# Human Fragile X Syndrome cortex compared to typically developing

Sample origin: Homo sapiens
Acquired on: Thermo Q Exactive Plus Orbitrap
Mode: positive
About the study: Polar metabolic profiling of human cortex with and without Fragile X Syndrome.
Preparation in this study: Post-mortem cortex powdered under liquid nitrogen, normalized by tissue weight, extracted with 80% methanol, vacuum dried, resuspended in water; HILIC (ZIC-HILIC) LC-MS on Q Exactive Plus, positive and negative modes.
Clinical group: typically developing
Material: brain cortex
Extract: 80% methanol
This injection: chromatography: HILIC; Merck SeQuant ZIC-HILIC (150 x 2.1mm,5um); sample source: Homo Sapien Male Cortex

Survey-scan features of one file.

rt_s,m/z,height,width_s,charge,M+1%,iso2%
64,278.038,4.3e5,6,-,-,-
64,274.097,2.3e5,6,-,-,-
64,382.041,2.0e5,7,-,-,-
64,280.036,1.8e5,6,-,-,-
64,121.966,1.6e5,6,-,-,-
64,228.911,1.2e5,6,-,-,-
64,123.965,8.8e4,9,-,-,-
64,118.069,3.7e4,29,-,-,-
64,161.111,3.1e4,39,-,-,-
64,536.164,2.9e4,64,-,-,-
64,92.058,2.5e4,20,-,-,-
64,154.098,2.3e4,10,-,-,-
64,212.143,2.2e4,18,-,-,-
66,172.112,7.0e5,6,-,-,-
66,74.072,3.3e5,7,-,-,-
66,191.085,3.0e5,6,-,-,-
66,236.028,2.2e5,6,-,-,-
66,409.271,2.0e5,10,1,24,-
66,149.074,1.8e5,6,-,-,-
66,369.083,1.5e5,6,-,-,-
66,290.074,1.5e5,9,-,-,-
66,411.094,1.4e5,7,-,-,-
66,423.130,1.3e5,9,-,-,-
66,156.081,1.3e5,4,-,-,-
66,381.120,1.2e5,10,-,-,-
66,327.073,1.2e5,6,-,-,-
66,101.108,1.1e5,31,-,-,-
66,174.091,1.1e5,12,-,-,-
66,245.165,8.9e4,12,-,-,-
66,371.081,8.7e4,6,-,-,-
66,413.091,8.5e4,6,-,-,-
66,150.077,5.4e4,12,-,-,-
66,160.901,4.6e4,19,-,-,-
66,219.185,4.3e4,44,-,-,-
66,218.211,4.1e4,23,-,-,-
66,128.082,4.0e4,18,-,-,-
66,261.131,4.0e4,13,-,-,-
66,445.408,3.9e4,10,-,-,-
66,160.170,3.9e4,34,-,-,-
66,96.081,3.7e4,38,-,-,-
66,317.115,3.6e4,22,-,-,-
66,165.048,3.5e4,15,-,-,-
66,138.128,3.4e4,19,-,-,-
66,160.116,3.3e4,29,-,-,-
66,408.244,3.0e4,25,-,-,-
66,209.128,2.4e4,19,-,-,-
67,130.155,5.2e4,18,-,-,-
69,130.163,4.4e4,22,-,-,-
69,134.060,3.3e4,22,-,-,-
69,121.029,3.2e4,25,-,-,-
69,75.056,3.2e4,35,-,-,-
69,163.098,3.1e4,16,-,-,-
69,290.269,3.1e4,26,-,-,-
69,235.080,3.0e4,58,-,-,-
69,149.082,2.8e4,18,-,-,-
69,184.133,2.8e4,22,-,-,-
69,119.049,2.5e4,10,-,-,-
69,133.086,2.4e4,20,-,-,-
70,130.154,5.0e4,48,-,-,-
72,212.033,3.0e4,26,-,-,-
72,138.066,3.0e4,20,-,-,-
73,171.157,4.9e4,18,-,-,-
73,114.071,3.6e4,18,-,-,-
73,139.112,2.4e4,19,-,-,-
73,196.133,2.4e4,31,-,-,-
75,435.167,2.9e5,9,-,-,-
75,314.269,3.6e4,31,-,-,-
75,124.112,3.2e4,74,-,-,-
75,135.117,3.0e4,9,-,-,-
75,184.170,2.8e4,16,-,-,-
75,291.253,2.8e4,15,-,-,-
75,223.169,2.4e4,18,-,-,-
76,212.105,4.8e4,10,-,-,-
76,217.107,4.3e4,19,-,-,-
76,137.025,3.2e4,16,-,-,-
76,101.071,3.1e4,20,-,-,-
76,181.122,2.8e4,54,-,-,-
77,272.185,3.5e4,34,-,-,-
77,136.084,3.4e4,18,-,-,-
77,235.206,2.7e4,12,-,-,-
79,209.107,7.9e4,16,-,-,-
79,210.028,3.6e4,32,-,-,-
79,198.112,2.9e4,13,-,-,-
79,88.079,2.6e4,12,-,-,-
79,137.060,2.5e4,12,-,-,-
80,222.112,4.1e4,77,-,-,-
80,106.087,2.8e4,12,-,-,-
83,168.069,4.5e5,6,-,-,-
83,212.091,2.3e5,6,-,-,-
83,198.080,1.3e5,15,-,-,-
83,206.025,9.2e4,16,-,-,-
83,217.014,9.0e4,10,-,-,-
83,130.154,5.7e4,12,-,-,-
83,215.094,5.3e4,26,-,-,-
85,103.956,4.1e5,7,-,-,-
85,475.297,2.3e5,7,1,34,-
85,105.954,2.0e5,13,-,-,-
85,599.503,1.8e5,9,1,54,-
85,219.174,1.7e5,13,-,-,-
85,554.176,1.6e5,10,1,43,-
85,492.324,1.5e5,9,-,-,-
85,558.378,1.4e5,7,-,-,-
85,812.542,1.3e5,9,1,54,-
85,212.087,1.0e5,13,-,-,-
85,212.085,9.3e4,22,-,-,-
85,708.511,7.7e4,9,-,-,-
85,801.552,7.6e4,9,-,-,-
85,876.558,7.1e4,7,-,-,-
85,572.357,6.8e4,6,-,-,-
85,549.488,6.1e4,6,-,-,-
85,782.650,5.1e4,7,-,-,-
85,859.532,5.0e4,6,-,-,-
86,663.453,5.9e5,10,1,45,9
86,371.101,3.8e5,10,1,30,14
86,577.519,3.7e5,9,1,47,-
86,530.347,3.2e5,9,1,38,-
86,810.681,3.0e5,12,1,52,25
86,223.064,2.9e5,12,-,-,-
86,372.293,2.9e5,19,1,26,-
86,788.543,2.7e5,10,1,55,-
86,904.590,2.5e5,9,1,58,-
86,890.638,2.2e5,6,1,36,-
86,628.194,2.0e5,9,1,53,39
86,605.550,1.9e5,10,1,52,-
86,297.082,1.8e5,9,-,-,-
86,702.213,1.8e5,10,1,50,41
86,826.676,1.5e5,10,1,50,-
86,808.665,1.4e5,10,1,60,-
86,614.441,1.4e5,9,1,45,-
86,887.563,1.4e5,10,1,66,-
86,828.691,1.3e5,12,1,56,-
86,355.069,1.3e5,10,-,-,-
86,680.480,1.3e5,10,1,50,-
86,840.574,1.2e5,10,1,58,-
86,792.669,1.2e5,7,1,53,-
86,337.201,1.2e5,12,-,-,-
86,625.519,1.0e5,7,-,-,-
86,445.120,1.0e5,10,-,-,-
86,149.045,1.0e5,7,-,-,-
86,583.385,9.9e4,6,-,-,-
86,518.311,9.8e4,12,-,-,-
86,762.528,9.7e4,9,-,-,-
86,776.232,9.3e4,13,-,-,-
86,777.233,8.5e4,10,-,-,-
86,463.131,8.5e4,6,-,-,-
86,281.051,8.5e4,9,-,-,-
86,551.503,8.2e4,12,-,-,-
86,603.534,8.0e4,9,-,-,-
86,824.696,7.7e4,10,-,-,-
86,546.341,7.5e4,7,-,-,-
86,816.574,7.1e4,9,-,-,-
86,796.665,7.0e4,9,-,-,-
86,651.534,7.0e4,7,-,-,-
86,778.230,6.8e4,9,-,-,-
86,854.575,6.8e4,7,-,-,-
86,87.839,6.2e4,7,-,-,-
86,575.503,6.2e4,7,-,-,-
86,647.458,6.1e4,7,-,-,-
86,814.676,6.0e4,13,-,-,-
86,222.116,4.5e4,17,-,-,-
88,338.341,6.8e5,17,1,24,-
88,353.196,3.3e5,15,1,26,-
88,501.285,1.3e5,10,-,-,-
88,729.589,1.3e5,15,-,-,-
88,298.310,1.0e5,19,-,-,-
88,312.326,8.0e4,13,-,-,-
88,850.250,6.4e4,15,1,76,-
88,818.589,4.8e4,6,-,-,-
88,758.568,4.6e4,10,-,-,-
88,212.164,3.5e4,29,-,-,-
89,499.269,9.8e4,17,-,-,-
89,782.568,9.4e4,12,1,55,-
89,788.616,8.5e4,17,-,-,-
89,610.184,6.4e4,15,-,-,-
89,706.537,5.6e4,9,-,-,-
89,810.600,5.5e4,9,-,-,-
89,537.535,5.3e4,6,-,-,-
89,336.326,5.1e4,15,-,-,-
89,733.557,4.9e4,7,-,-,-
89,768.552,3.5e4,6,-,-,-
91,773.945,5.4e5,12,2,81,-
91,734.569,3.2e5,20,1,48,-
91,703.574,2.8e5,17,1,46,-
91,728.603,2.4e5,20,-,-,-
91,344.262,1.8e5,22,-,-,-
91,710.592,1.7e5,19,1,44,-
91,733.612,1.1e5,23,-,-,-
91,517.279,6.8e4,13,-,-,-
91,745.250,6.2e4,9,-,-,-
91,565.566,5.9e4,10,-,-,-
91,592.324,5.9e4,15,-,-,-
91,779.456,5.4e4,7,-,-,-
91,632.401,5.4e4,10,-,-,-
91,924.269,5.1e4,7,-,-,-
91,750.942,4.4e4,7,-,-,-
91,328.321,3.7e4,7,-,-,-
92,760.584,5.8e5,19,1,50,16
92,186.076,2.7e5,23,-,-,-
92,736.927,2.6e5,10,2,81,-
92,224.914,1.8e5,4,-,-,-
92,890.656,1.4e5,19,1,66,-
92,699.245,1.4e5,10,-,-,-
92,692.918,1.2e5,12,2,77,-
92,764.939,9.6e4,13,2,76,-
92,872.645,7.6e4,13,-,-,-
92,98.060,6.2e4,12,-,-,-
92,819.287,5.9e4,13,-,-,-
92,786.600,4.8e4,10,-,-,-
93,204.087,4.1e5,23,-,-,-
93,787.960,4.0e5,12,2,73,-
93,126.055,1.2e5,42,-,-,-
93,732.556,1.1e5,15,-,-,-
93,706.934,9.8e4,13,2,86,-
93,316.102,8.6e4,19,-,-,-
93,981.340,7.2e4,9,-,-,-
95,358.368,2.6e5,35,1,25,-
95,602.338,2.4e5,30,-,-,-
95,360.256,2.1e5,22,-,-,-
95,284.295,1.7e5,41,-,-,-
95,838.466,1.7e5,17,2,81,-
95,852.482,1.4e5,17,2,124,-
95,233.190,1.2e5,30,-,-,-
95,393.286,1.0e5,20,-,-,-
95,511.303,1.0e5,17,-,-,-
95,376.259,9.4e4,17,-,-,-
95,954.513,8.7e4,9,2,139,-
95,493.292,8.3e4,17,-,-,-
95,467.277,7.3e4,19,-,-,-
95,730.590,5.9e4,12,-,-,-
95,334.113,5.7e4,6,-,-,-
95,568.339,5.7e4,13,-,-,-
95,940.998,5.0e4,9,-,-,-
95,401.341,4.2e4,17,-,-,-
96,341.305,4.8e5,30,-,-,-
96,778.954,5.2e4,12,-,-,-
96,294.206,4.7e4,10,-,-,-
98,339.289,4.0e5,28,1,28,-
98,548.540,3.9e5,26,1,43,-
98,756.634,2.3e5,20,1,47,-
98,464.313,1.1e5,25,-,-,-
98,264.268,9.4e4,43,-,-,-
98,729.607,8.2e4,14,-,-,-
98,337.273,8.0e4,17,-,-,-
98,196.060,7.3e4,13,-,-,-
98,300.290,4.5e4,10,-,-,-
99,601.334,7.1e5,30,-,-,-
99,73.026,5.2e5,9,-,-,-
99,526.314,4.6e5,29,-,-,-
99,524.298,4.5e5,26,1,26,31
99,576.571,4.3e5,22,1,39,-
99,454.155,3.4e5,10,-,-,-
99,566.550,2.9e5,20,1,36,-
99,594.582,2.5e5,16,1,46,-
99,480.308,2.2e5,28,1,27,-
99,344.279,1.6e5,19,-,-,-
99,581.308,1.5e5,27,1,31,-
99,738.624,1.5e5,20,1,58,-
99,197.044,1.4e5,14,-,-,-
99,73.137,1.2e5,9,-,-,-
99,73.025,1.2e5,9,-,-,-
99,286.237,9.8e4,26,-,-,-
99,918.687,9.3e4,20,-,-,-
99,314.277,7.8e4,14,-,-,-
99,235.206,7.8e4,14,-,-,-
99,179.034,7.6e4,13,-,-,-
99,385.306,7.1e4,14,-,-,-
99,305.159,7.0e4,6,-,-,-
99,596.596,6.0e4,9,-,-,-
99,603.340,5.6e4,12,-,-,-
101,288.199,1.4e5,13,-,-,-
101,266.139,1.2e5,25,-,-,-
101,860.314,1.2e5,7,-,-,-
101,151.039,1.1e5,16,-,-,-
101,621.303,1.1e5,22,-,-,-
101,167.034,8.0e4,19,-,-,-
101,363.289,6.2e4,19,-,-,-
101,263.237,5.7e4,9,-,-,-
101,276.096,5.7e4,10,-,-,-
101,150.055,5.5e4,6,-,-,-
102,482.324,4.7e5,30,1,36,-
102,138.055,3.2e5,28,-,-,-
102,253.216,1.5e5,17,-,-,-
102,342.308,1.1e5,28,-,-,-
102,499.348,4.8e4,7,-,-,-
104,570.282,3.4e5,26,1,35,-
104,361.273,2.6e5,23,-,-,-
104,267.195,1.7e5,13,-,-,-
104,295.226,1.6e5,30,-,-,-
104,271.227,1.3e5,12,-,-,-
104,159.065,1.2e5,12,-,-,-
104,260.168,1.1e5,10,-,-,-
104,281.247,9.6e4,14,-,-,-
104,485.333,9.6e4,14,-,-,-
104,502.293,9.6e4,13,-,-,-
104,370.258,8.4e4,14,-,-,-
104,103.778,5.7e4,7,-,-,-
105,338.142,5.7e5,13,1,23,-
105,290.142,4.9e5,10,-,-,-
105,317.211,2.2e5,19,-,-,-
105,269.211,1.7e5,22,-,-,-
105,319.227,1.5e5,27,-,-,-
105,527.317,1.4e5,32,-,-,-
105,466.329,1.3e5,30,-,-,-
105,603.293,1.2e5,26,-,-,-
105,335.185,1.2e5,23,-,-,-
105,236.113,1.1e5,10,-,-,-
105,438.298,1.1e5,25,-,-,-
105,924.501,1.0e5,13,2,98,-
105,249.185,1.0e5,16,-,-,-
105,251.200,1.0e5,22,-,-,-
105,320.131,9.7e4,9,-,-,-
105,311.185,9.5e4,12,-,-,-
105,948.025,8.2e4,9,-,-,-
105,299.258,6.7e4,13,-,-,-
105,103.723,6.4e4,7,-,-,-
107,232.136,5.1e5,10,-,-,-
107,454.292,4.1e5,23,-,-,-
107,313.273,3.5e5,28,-,-,-
107,149.096,3.1e5,26,-,-,-
107,297.242,2.1e5,14,-,-,-
107,573.303,2.0e5,25,1,34,-
107,301.216,2.0e5,22,-,-,-
107,171.138,1.9e5,27,-,-,-
107,286.958,1.8e5,13,-,-,-
107,191.085,1.7e5,12,-,-,-
107,279.232,1.7e5,19,-,-,-
107,227.127,1.5e5,7,-,-,-
107,244.227,1.3e5,19,-,-,-
107,351.180,1.2e5,19,-,-,-
107,288.180,1.1e5,13,-,-,-
107,301.165,1.1e5,17,-,-,-
107,253.180,1.1e5,20,-,-,-
107,274.147,1.0e5,12,-,-,-
107,583.198,9.6e4,16,-,-,-
107,189.112,9.3e4,23,-,-,-
107,910.487,9.2e4,12,2,104,-
107,376.233,8.0e4,12,-,-,-
107,330.336,7.9e4,16,-,-,-
107,265.180,7.3e4,17,-,-,-
108,258.116,7.4e5,16,1,14,-
108,356.185,6.3e5,23,1,23,-
108,195.102,6.0e5,17,1,13,-
108,292.202,4.3e5,17,-,-,-
108,246.116,4.0e5,10,-,-,-
108,167.070,3.6e5,17,-,-,-
108,184.073,3.2e5,35,-,-,-
108,320.207,3.0e5,14,-,-,-
108,127.075,2.6e5,20,-,-,-
108,271.154,2.3e5,27,-,-,-
108,544.340,1.9e5,32,-,-,-
108,244.137,1.7e5,10,-,-,-
108,240.105,1.5e5,12,-,-,-
108,185.117,1.5e5,25,-,-,-
108,203.143,1.5e5,19,-,-,-
108,309.227,1.5e5,16,-,-,-
108,284.961,1.4e5,20,-,-,-
108,386.253,1.4e5,16,-,-,-
108,269.138,1.3e5,23,-,-,-
108,207.123,1.2e5,19,-,-,-
108,175.148,1.0e5,10,-,-,-
108,482.360,8.7e4,23,-,-,-
108,129.102,8.3e4,16,-,-,-
108,315.180,8.3e4,10,-,-,-
108,599.319,8.1e4,20,-,-,-
108,277.180,7.5e4,16,-,-,-
108,311.221,7.4e4,12,-,-,-
108,535.197,7.3e4,6,-,-,-
109,195.138,6.3e5,14,1,12,-
109,272.185,6.0e5,10,-,-,-
109,218.121,5.8e5,10,-,-,-
109,494.324,5.5e5,23,-,-,-
109,555.293,4.3e5,26,1,33,-
109,151.112,2.8e5,22,-,-,-
109,274.165,2.7e5,13,-,-,-
109,175.112,2.6e5,17,-,-,-
109,235.133,2.4e5,25,-,-,-
109,147.080,1.9e5,32,-,-,-
109,239.128,1.8e5,17,-,-,-
109,217.122,1.8e5,22,-,-,-
109,149.133,1.8e5,17,-,-,-
109,351.216,1.7e5,26,-,-,-
109,298.147,1.6e5,22,-,-,-
109,223.169,1.5e5,20,-,-,-
109,221.153,1.5e5,23,-,-,-
109,179.143,1.4e5,25,-,-,-
109,161.132,1.3e5,22,-,-,-
109,537.366,1.1e5,17,-,-,-
109,334.186,1.1e5,14,-,-,-
109,257.138,1.0e5,23,-,-,-
109,302.196,9.9e4,13,-,-,-
109,322.186,9.9e4,9,-,-,-
109,277.216,9.2e4,17,-,-,-
109,364.233,9.1e4,13,-,-,-
109,510.355,8.9e4,22,-,-,-
109,108.053,8.7e4,10,-,-,-
109,237.185,7.7e4,16,-,-,-
109,315.195,7.3e4,12,-,-,-
111,272.131,6.4e5,10,1,15,-
111,260.131,4.7e5,16,-,-,-
111,125.096,3.5e5,20,-,-,-
